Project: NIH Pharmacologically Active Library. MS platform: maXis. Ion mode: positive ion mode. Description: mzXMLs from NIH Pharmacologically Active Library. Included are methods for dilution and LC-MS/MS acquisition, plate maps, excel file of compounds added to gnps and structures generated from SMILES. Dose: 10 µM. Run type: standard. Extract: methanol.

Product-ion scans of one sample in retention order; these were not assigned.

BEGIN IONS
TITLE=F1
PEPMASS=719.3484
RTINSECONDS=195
115.039 17
136.161 17
150.841 15
168.855 21
243.052 14
291.959 16
316.180 23
338.201 18
342.155 90
342.235 14
343.162 15
343.407 16
359.838 19
360.171 100
361.171 43
362.173 16
448.790 14
476.801 15
548.712 19
578.812 15
594.279 19
601.028 15
END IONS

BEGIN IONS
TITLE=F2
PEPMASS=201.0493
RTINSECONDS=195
63.915 22
137.059 24
163.058 19
164.066 23
164.983 32
165.072 100
166.076 41
167.083 15
174.059 25
199.035 31
END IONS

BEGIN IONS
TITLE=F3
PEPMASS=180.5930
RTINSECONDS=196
95.030 39
113.037 38
116.051 100
128.051 56
128.055 79
133.032 60
135.046 81
136.057 87
140.058 41
146.053 39
148.056 88
158.045 43
162.036 44
163.066 69
166.924 44
167.055 46
169.052 42
171.102 40
174.061 67
175.032 41
175.066 40
176.065 66
END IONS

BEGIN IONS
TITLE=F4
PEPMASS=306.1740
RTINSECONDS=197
54.083 6
55.044 7
61.998 7
88.890 6
91.055 21
92.054 6
93.071 19
94.069 8
100.047 6
102.088 7
115.037 6
121.991 8
123.099 6
124.113 100
125.114 12
137.127 7
151.039 6
165.053 23
166.061 7
263.898 6
290.132 6
306.173 13
END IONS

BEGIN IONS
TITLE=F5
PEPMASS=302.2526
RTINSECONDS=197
96.066 48
98.098 100
99.099 37
101.025 34
109.106 31
121.100 30
123.124 36
124.112 34
143.089 35
147.034 32
165.090 17
199.142 8
202.110 36
203.105 38
216.183 33
217.006 39
227.074 24
227.146 34
241.064 18
242.134 30
272.200 33
300.243 37
END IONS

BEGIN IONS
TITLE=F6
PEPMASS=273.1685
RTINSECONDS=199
138.937 30
146.059 29
157.096 32
170.096 28
171.108 28
183.103 46
184.113 32
185.121 87
186.087 28
186.122 30
196.111 41
197.116 28
198.128 100
199.128 24
201.058 37
208.119 38
212.100 27
212.149 26
226.165 23
234.957 36
260.193 22
271.181 37
END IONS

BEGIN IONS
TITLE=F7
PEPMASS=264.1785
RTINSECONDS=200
102.094 23
105.072 32
117.067 20
127.059 21
128.060 18
148.057 17
154.079 20
155.087 18
156.090 29
160.910 21
168.102 24
178.078 18
179.079 16
188.913 18
189.064 22
190.086 19
191.086 100
192.088 47
203.083 35
205.104 26
217.096 17
233.137 23
END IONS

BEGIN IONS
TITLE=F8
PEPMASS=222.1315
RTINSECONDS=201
85.096 13
90.995 9
101.951 12
103.060 10
127.055 9
127.983 11
131.077 10
136.138 10
145.064 10
154.079 9
164.934 11
165.074 21
178.080 35
189.072 23
190.079 38
202.083 18
203.091 29
204.094 40
205.102 100
206.103 35
207.018 10
207.104 15
END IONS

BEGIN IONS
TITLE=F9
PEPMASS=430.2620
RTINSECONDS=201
59.000 57
108.086 23
116.062 39
119.157 34
121.065 98
123.115 33
138.114 15
143.106 42
149.099 100
159.064 36
184.135 41
216.122 37
217.135 45
222.907 14
225.242 12
226.981 20
279.199 24
294.007 35
298.202 18
332.207 21
377.167 24
378.928 22
END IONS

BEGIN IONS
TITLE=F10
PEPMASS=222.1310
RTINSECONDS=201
68.977 5
102.898 4
104.056 4
126.063 4
127.055 8
128.071 4
130.062 6
139.985 4
153.073 4
155.063 9
155.883 4
165.072 14
178.078 33
179.086 13
189.070 11
190.077 12
202.077 12
203.086 30
204.093 47
205.101 100
206.105 18
207.111 5
END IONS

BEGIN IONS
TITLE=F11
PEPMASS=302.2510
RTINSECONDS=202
55.997 39
98.096 52
99.100 34
107.050 28
117.070 26
150.897 26
165.072 31
167.093 33
184.113 29
185.116 27
203.113 26
205.103 100
222.132 26
223.131 45
229.127 36
241.148 32
246.074 32
255.043 28
256.173 33
256.896 42
284.247 31
287.110 26
END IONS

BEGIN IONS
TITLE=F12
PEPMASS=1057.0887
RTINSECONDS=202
110.042 47
114.102 34
129.007 51
136.071 100
137.080 45
140.074 44
320.190 47
376.194 43
379.075 52
521.491 46
668.621 50
750.780 45
777.662 43
853.958 37
857.713 31
925.958 32
943.987 66
944.142 32
944.987 35
950.047 33
977.200 33
1012.028 32
END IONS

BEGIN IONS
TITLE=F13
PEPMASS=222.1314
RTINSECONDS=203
74.881 7
90.124 6
108.984 6
127.051 14
128.061 13
153.066 7
155.059 11
165.070 17
168.168 6
178.078 39
179.083 21
183.935 6
189.071 31
190.078 54
191.081 15
202.080 35
202.243 7
203.086 69
204.091 66
204.952 6
205.099 100
206.098 25
END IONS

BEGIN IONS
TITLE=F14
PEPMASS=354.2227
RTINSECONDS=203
91.920 8
110.092 8
167.073 9
181.087 22
182.093 11
194.097 67
195.098 14
196.105 11
205.087 10
206.094 15
207.069 11
208.116 24
211.121 26
221.100 15
222.089 100
223.094 16
223.118 13
237.139 89
238.139 16
265.131 12
293.167 11
311.176 17
END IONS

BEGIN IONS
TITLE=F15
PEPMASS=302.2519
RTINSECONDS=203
75.032 9
98.097 100
105.072 26
117.087 20
130.911 12
145.049 16
147.085 17
180.886 13
186.924 15
203.088 11
204.955 26
205.100 16
206.100 13
209.111 12
222.130 15
239.171 16
245.878 21
254.154 15
275.008 16
284.173 15
284.237 21
END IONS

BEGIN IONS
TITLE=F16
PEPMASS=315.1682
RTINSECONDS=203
70.101 21
101.998 25
120.064 18
127.122 25
132.084 29
147.030 22
154.013 19
156.092 25
164.069 21
165.108 27
166.075 100
171.102 20
193.074 23
201.045 48
202.111 30
203.042 33
226.127 27
238.125 19
244.055 22
246.068 21
258.926 20
295.910 19
END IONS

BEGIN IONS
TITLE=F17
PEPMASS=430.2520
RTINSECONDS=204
99.042 24
102.091 25
107.941 12
109.864 12
121.067 86
123.119 24
124.122 13
128.105 12
129.114 12
149.095 61
150.096 19
156.082 13
159.066 53
160.064 21
161.069 12
165.057 13
203.068 12
210.099 12
216.123 100
217.120 13
293.086 13
332.225 13
END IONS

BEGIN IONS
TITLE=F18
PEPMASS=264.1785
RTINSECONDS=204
104.048 14
115.050 20
128.057 13
129.072 26
140.980 13
147.020 14
148.076 16
155.064 13
155.083 45
165.075 26
178.070 20
180.844 13
189.072 16
190.079 23
191.086 100
192.091 27
197.044 15
203.086 23
216.081 14
226.109 13
228.086 13
232.025 15
END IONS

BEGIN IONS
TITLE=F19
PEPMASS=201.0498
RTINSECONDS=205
74.879 8
99.966 7
107.000 7
114.138 9
115.054 5
128.062 7
132.045 11
152.065 7
158.960 8
159.155 7
160.184 5
163.055 7
164.059 4
165.070 100
166.076 36
166.808 4
167.075 7
167.096 6
175.072 5
175.966 9
185.116 8
196.048 5
END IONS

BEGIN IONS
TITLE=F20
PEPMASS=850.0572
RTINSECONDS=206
235.913 25
299.923 26
327.997 24
328.961 22
341.201 22
377.929 23
391.923 24
401.034 28
431.951 26
465.749 21
471.860 37
495.933 29
534.732 26
535.851 22
543.942 35
562.788 29
563.973 22
605.755 28
622.574 31
686.452 28
760.321 33
808.013 100
END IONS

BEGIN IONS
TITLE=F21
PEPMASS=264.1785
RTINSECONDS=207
115.054 16
117.070 21
129.070 17
155.085 23
156.103 15
162.094 14
178.078 46
179.080 18
185.115 17
187.804 13
189.067 19
190.074 20
191.085 100
192.089 17
193.101 13
203.085 17
204.093 31
206.099 14
215.084 13
217.103 36
218.109 19
228.116 12
END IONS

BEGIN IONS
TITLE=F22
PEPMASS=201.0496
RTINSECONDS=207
64.888 32
127.900 31
134.947 19
138.960 29
139.073 5
144.081 31
157.907 25
159.874 29
165.070 100
166.076 70
166.872 10
167.075 26
168.928 25
193.072 24
196.053 31
END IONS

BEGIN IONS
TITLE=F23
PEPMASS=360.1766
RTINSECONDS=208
96.921 19
112.004 17
120.051 18
130.938 17
131.059 20
163.072 19
190.049 21
203.064 64
204.071 56
205.066 26
215.060 19
217.075 25
229.077 18
231.091 27
232.083 23
245.111 100
246.110 25
259.144 20
285.116 18
314.163 41
316.181 75
317.190 25
END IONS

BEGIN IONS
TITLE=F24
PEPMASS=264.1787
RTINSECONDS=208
103.054 13
115.057 11
117.069 8
127.055 9
129.070 10
154.075 8
155.086 25
156.094 10
163.056 9
178.078 16
179.198 10
190.075 15
191.085 100
192.093 10
202.073 13
203.089 22
204.082 8
205.107 12
206.114 8
218.025 9
218.107 15
231.113 9
END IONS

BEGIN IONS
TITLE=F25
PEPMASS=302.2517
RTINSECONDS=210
96.084 15
97.993 16
98.041 13
98.098 100
99.054 13
100.139 13
105.033 14
112.032 15
112.116 13
117.072 14
120.043 13
125.032 27
129.068 15
133.984 14
163.101 18
179.068 14
189.082 13
207.952 13
229.033 15
284.231 29
286.792 13
292.115 13
END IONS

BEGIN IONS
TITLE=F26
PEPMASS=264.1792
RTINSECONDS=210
92.031 14
115.055 23
117.071 20
129.073 21
130.895 15
137.988 13
141.065 13
149.959 16
155.087 44
165.068 18
178.078 20
179.076 21
181.060 13
183.182 13
189.069 22
191.084 100
192.090 23
203.088 30
205.097 20
206.091 13
215.078 12
218.109 27
END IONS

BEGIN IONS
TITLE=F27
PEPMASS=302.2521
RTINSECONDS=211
68.989 6
82.060 10
89.114 8
96.081 8
98.097 100
99.110 10
107.087 6
115.039 8
116.055 7
117.070 11
118.073 6
134.958 9
163.089 6
177.026 8
178.996 6
189.066 6
190.138 6
197.007 8
198.132 6
246.027 6
267.102 7
284.231 6
END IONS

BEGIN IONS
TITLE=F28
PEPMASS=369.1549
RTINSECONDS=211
57.030 8
57.945 10
96.913 9
97.097 9
98.100 10
100.115 12
112.112 100
150.132 8
152.145 64
153.137 8
158.976 24
159.980 8
160.971 8
183.185 32
184.188 8
209.053 8
231.023 8
243.036 9
298.079 8
299.079 16
300.065 10
358.054 9
END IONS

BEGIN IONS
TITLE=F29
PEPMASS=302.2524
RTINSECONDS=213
54.071 7
64.907 7
68.948 8
77.068 6
98.098 100
99.103 7
105.969 8
109.102 9
115.041 8
115.056 6
129.070 8
134.956 8
139.891 6
145.050 6
147.114 9
150.093 6
150.982 7
152.994 7
156.142 8
162.043 7
164.978 8
202.107 7
END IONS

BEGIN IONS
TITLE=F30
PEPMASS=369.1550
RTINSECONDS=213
108.069 6
110.100 7
112.113 100
113.114 10
122.852 6
143.816 6
150.124 14
152.143 65
153.152 8
155.920 7
158.977 30
160.974 7
183.184 15
184.189 9
218.006 6
220.011 7
249.923 6
291.096 7
298.098 7
300.071 11
339.068 7
369.151 16
END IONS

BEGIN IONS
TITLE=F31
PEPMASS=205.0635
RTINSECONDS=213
118.983 46
120.954 32
127.960 42
129.059 36
134.086 48
138.960 30
144.076 29
158.057 30
164.061 29
165.069 100
166.073 30
167.086 34
175.116 51
END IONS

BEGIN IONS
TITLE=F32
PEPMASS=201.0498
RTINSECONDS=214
49.002 23
74.078 12
95.090 17
98.999 16
115.058 16
132.966 17
139.060 20
139.947 17
156.968 8
164.056 10
165.070 100
166.025 19
166.075 32
175.032 14
END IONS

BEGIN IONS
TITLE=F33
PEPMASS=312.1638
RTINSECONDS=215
116.107 13
128.075 16
132.980 13
154.935 14
155.048 19
159.045 15
163.012 16
165.068 48
166.077 100
191.094 26
193.066 15
194.068 19
201.049 40
203.911 14
204.084 14
205.098 13
207.086 21
217.099 15
230.071 21
235.119 23
246.102 16
258.123 19
END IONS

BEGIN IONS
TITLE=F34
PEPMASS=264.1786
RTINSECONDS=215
91.053 6
115.054 19
117.075 8
128.061 8
129.071 13
153.069 12
154.077 7
155.086 28
167.083 8
178.078 21
179.087 7
189.069 7
190.078 17
191.085 100
192.091 33
202.074 11
203.085 19
204.092 17
205.100 20
216.093 7
217.099 15
218.109 10
END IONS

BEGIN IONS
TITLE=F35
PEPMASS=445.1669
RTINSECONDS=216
67.912 30
154.048 47
177.800 31
201.058 66
226.064 36
227.059 32
229.042 30
235.074 50
240.085 38
241.087 44
253.084 31
267.064 90
269.078 34
305.083 51
321.077 40
339.085 58
349.076 32
392.123 42
410.126 66
411.126 51
428.134 100
429.139 70
END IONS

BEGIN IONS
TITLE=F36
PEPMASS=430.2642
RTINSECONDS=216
66.992 9
91.050 13
100.063 12
106.049 12
117.069 11
120.888 10
121.067 100
122.069 9
139.879 11
149.096 84
150.099 31
151.104 12
155.072 12
165.054 18
167.995 10
201.053 12
253.057 12
303.091 16
308.902 12
404.841 10
410.208 10
430.264 12
END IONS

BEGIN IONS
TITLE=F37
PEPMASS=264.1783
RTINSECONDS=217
105.070 10
115.056 18
117.071 10
118.075 10
127.055 8
128.061 11
129.071 13
153.070 10
154.074 8
155.087 28
165.071 16
178.076 42
189.067 17
190.077 38
191.086 100
192.088 24
203.084 24
204.091 22
205.098 15
206.097 8
217.101 10
218.111 12
END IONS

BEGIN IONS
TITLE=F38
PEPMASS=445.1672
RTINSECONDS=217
131.056 23
154.048 66
159.067 24
170.060 24
201.051 70
202.058 33
213.089 33
239.068 34
241.090 44
242.055 25
267.055 41
281.079 29
285.077 32
287.094 29
293.086 36
321.074 55
339.079 25
364.120 24
392.111 27
410.121 40
428.127 100
429.135 42
END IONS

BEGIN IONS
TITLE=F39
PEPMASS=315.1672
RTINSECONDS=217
49.079 9
107.967 11
109.048 9
124.892 8
130.165 9
135.843 9
136.063 12
141.020 10
148.156 9
151.928 10
165.069 67
166.022 12
166.077 100
167.084 28
175.849 10
198.076 10
201.045 97
202.046 16
203.043 14
229.142 10
232.074 11
260.065 9
END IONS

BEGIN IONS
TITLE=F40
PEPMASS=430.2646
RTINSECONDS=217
51.976 8
93.055 8
105.029 8
115.056 9
121.065 100
122.069 7
123.119 15
134.086 7
143.089 8
145.054 7
149.095 53
149.132 8
150.098 17
151.104 8
159.065 7
216.125 6
285.916 9
316.153 6
321.359 7
341.234 7
345.157 6
382.858 6
END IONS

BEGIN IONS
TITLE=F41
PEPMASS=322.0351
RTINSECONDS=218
52.970 14
106.039 15
121.067 14
122.074 32
135.039 23
135.080 29
136.080 14
147.082 22
147.112 14
148.103 18
163.077 47
164.079 32
178.099 26
179.099 16
209.096 15
216.960 15
246.962 55
274.961 100
276.967 59
277.975 18
289.979 57
305.004 23
END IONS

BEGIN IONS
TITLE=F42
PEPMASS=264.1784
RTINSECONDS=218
105.037 6
115.055 12
117.071 20
127.058 7
128.063 8
129.071 9
153.070 15
155.085 30
156.089 7
165.068 8
178.076 24
179.088 7
189.070 11
190.075 12
191.085 100
192.092 21
203.084 18
204.092 11
205.101 24
217.101 10
218.106 14
233.134 17
END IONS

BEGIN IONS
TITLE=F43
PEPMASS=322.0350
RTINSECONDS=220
67.927 21
90.050 22
103.060 21
105.072 45
117.071 21
120.055 62
126.145 23
133.074 27
135.081 100
136.082 29
142.122 32
150.066 38
163.076 89
178.100 100
182.095 20
216.124 22
231.945 21
246.964 61
274.955 84
276.973 67
289.980 98
305.011 52
END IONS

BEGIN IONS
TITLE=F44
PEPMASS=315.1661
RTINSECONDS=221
63.013 7
73.911 9
79.893 8
84.995 10
91.977 8
119.098 8
137.874 9
139.049 8
151.012 7
157.817 8
163.068 7
165.070 100
166.077 86
167.081 8
193.074 8
200.797 7
201.047 100
202.049 7
203.041 28
204.050 9
214.930 7
253.209 8
END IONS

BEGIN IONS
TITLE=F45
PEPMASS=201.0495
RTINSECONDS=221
47.075 15
48.007 12
99.001 14
107.050 16
107.949 17
114.962 15
115.050 15
117.061 12
130.083 11
136.933 13
138.004 16
161.031 14
161.143 15
161.196 14
163.051 28
164.064 42
165.070 100
166.077 62
168.061 11
168.093 13
193.077 17
196.057 19
END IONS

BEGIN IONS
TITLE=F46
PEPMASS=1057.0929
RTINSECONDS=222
132.913 41
136.072 53
312.875 39
479.046 43
517.047 31
555.718 38
656.016 32
684.107 49
715.112 27
731.825 36
763.039 54
770.468 35
832.866 47
838.718 32
943.023 32
943.955 36
944.005 100
944.552 50
944.943 25
944.998 26
948.851 29
1012.034 29
END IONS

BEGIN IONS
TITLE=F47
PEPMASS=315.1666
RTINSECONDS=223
88.915 4
102.094 4
103.926 3
117.145 5
119.089 5
147.926 4
152.063 3
160.073 3
165.070 56
165.989 3
166.077 100
167.081 11
183.074 3
193.084 4
199.033 6
201.046 34
202.051 5
203.046 7
205.994 4
260.049 3
262.042 3
276.800 3
END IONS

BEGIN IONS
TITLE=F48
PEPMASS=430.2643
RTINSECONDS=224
50.898 6
51.024 7
60.050 7
71.937 8
91.063 8
94.044 8
99.060 7
107.951 8
118.075 7
121.066 100
122.070 7
149.015 6
149.098 71
149.124 7
150.097 23
165.054 16
166.063 6
202.111 7
265.195 9
289.092 8
320.903 7
369.223 7
END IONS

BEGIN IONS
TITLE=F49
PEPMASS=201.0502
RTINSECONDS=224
52.013 8
105.074 8
116.975 5
119.962 9
121.956 6
127.064 6
138.866 6
139.057 12
143.966 6
149.949 7
152.055 7
154.868 5
157.967 8
163.057 15
164.066 8
165.071 100
166.078 39
167.037 5
167.083 6
168.055 11
193.077 7
196.050 7
END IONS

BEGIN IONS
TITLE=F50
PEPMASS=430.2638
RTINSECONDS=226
91.062 8
91.094 5
92.900 8
93.074 6
101.139 6
106.045 5
121.066 77
123.060 5
126.009 5
134.077 5
140.041 5
149.037 6
149.096 100
149.144 5
150.102 18
151.105 9
156.119 6
156.201 5
165.051 13
266.042 6
284.686 5
346.834 5
END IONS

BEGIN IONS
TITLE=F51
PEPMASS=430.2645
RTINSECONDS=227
56.949 5
62.039 5
65.911 5
94.041 5
105.051 5
108.057 4
109.066 6
114.068 5
115.054 5
119.057 7
121.066 97
122.068 22
123.072 5
139.077 5
149.096 100
149.125 4
150.102 8
165.054 14
188.096 5
221.133 5
264.169 6
309.077 5
END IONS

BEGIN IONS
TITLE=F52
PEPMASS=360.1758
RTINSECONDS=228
116.047 38
126.166 39
147.987 39
156.099 44
183.091 35
189.039 34
198.079 35
202.106 62
203.193 36
204.070 100
216.072 71
243.071 35
244.973 35
245.105 55
246.116 34
255.135 47
279.216 42
304.115 44
314.170 48
316.183 90
343.169 50
350.104 39
END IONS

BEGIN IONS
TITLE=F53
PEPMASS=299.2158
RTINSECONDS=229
47.941 9
55.950 11
95.088 8
96.080 9
97.974 7
98.047 10
98.096 100
99.870 7
117.072 8
129.070 7
156.077 9
170.938 8
172.111 8
175.974 7
184.115 19
185.122 8
198.126 19
221.083 8
226.151 8
243.136 8
254.187 10
284.274 7
END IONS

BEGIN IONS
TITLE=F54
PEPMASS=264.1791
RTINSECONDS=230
103.057 4
115.054 9
117.070 13
128.062 4
129.071 6
153.071 12
155.086 27
165.070 19
178.076 21
179.084 5
189.069 10
190.078 16
191.086 100
192.090 15
193.097 5
202.078 6
203.085 21
204.091 13
205.100 9
216.093 5
217.102 9
218.107 8
END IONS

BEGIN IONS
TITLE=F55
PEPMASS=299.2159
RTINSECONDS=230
62.948 7
89.912 5
98.096 100
117.068 14
119.085 8
120.844 6
144.981 6
145.052 8
156.137 6
165.069 7
168.114 7
184.099 6
185.117 11
196.110 7
198.123 8
202.106 8
212.146 6
226.151 7
240.144 6
254.197 15
284.238 7
299.212 8
END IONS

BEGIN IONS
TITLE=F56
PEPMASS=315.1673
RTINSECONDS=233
69.019 3
71.905 4
91.023 5
105.137 4
130.060 3
137.036 3
145.914 3
156.012 3
163.936 3
165.071 43
165.115 5
165.817 3
166.077 100
167.078 12
183.085 6
193.080 5
197.055 3
199.031 4
201.047 64
202.048 8
203.044 16
204.056 3
END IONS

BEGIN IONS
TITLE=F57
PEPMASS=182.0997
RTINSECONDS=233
111.994 14
114.057 14
115.061 14
120.954 16
139.004 15
139.058 17
141.051 16
141.071 13
151.048 18
152.057 27
153.071 17
154.077 15
159.042 16
163.057 19
164.060 19
165.011 14
165.069 100
166.070 38
166.980 18
166.998 15
167.072 58
180.081 66
END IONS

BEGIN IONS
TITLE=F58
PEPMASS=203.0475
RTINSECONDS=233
75.900 5
90.031 4
102.890 4
115.055 6
120.962 4
127.050 4
133.823 4
139.055 5
140.069 4
147.080 4
151.010 4
153.068 4
161.034 4
161.094 4
162.043 4
165.070 100
166.076 24
167.082 11
168.056 11
178.079 3
196.053 4
200.039 3
END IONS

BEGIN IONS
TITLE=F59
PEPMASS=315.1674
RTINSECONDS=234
107.052 2
108.955 3
114.922 3
115.054 3
135.019 2
139.985 2
141.077 3
145.876 2
158.944 2
160.885 3
165.070 62
166.078 100
167.080 14
170.143 3
183.083 3
193.079 11
198.160 3
201.046 60
202.050 8
203.044 26
204.050 6
214.046 3
END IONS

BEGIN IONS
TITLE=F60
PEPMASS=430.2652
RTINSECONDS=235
100.113 2
121.066 100
122.069 11
134.073 4
149.097 59
150.102 7
165.055 5
END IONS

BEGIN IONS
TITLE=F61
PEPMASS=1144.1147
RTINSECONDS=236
149.086 26
180.119 17
223.095 100
224.106 28
225.141 27
246.115 28
339.168 30
365.105 30
441.153 20
574.386 18
671.728 18
682.344 24
730.060 18
769.127 22
776.874 23
794.985 22
819.611 26
857.561 26
943.985 54
944.949 19
946.039 22
973.861 22
END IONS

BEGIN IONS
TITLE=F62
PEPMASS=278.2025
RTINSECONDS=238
67.979 9
98.098 9
111.069 100
126.132 12
135.067 7
136.077 9
137.083 7
138.088 8
151.097 10
152.111 8
152.134 7
153.115 9
162.107 9
182.147 9
199.100 8
219.871 7
234.948 7
262.150 8
263.174 10
264.169 8
270.184 9
275.176 10
END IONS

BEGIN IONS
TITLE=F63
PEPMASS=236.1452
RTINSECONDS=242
118.073 33
124.113 33
136.055 62
138.049 37
142.123 100
149.027 40
157.967 15
164.063 43
185.045 48
216.924 24
218.089 34
END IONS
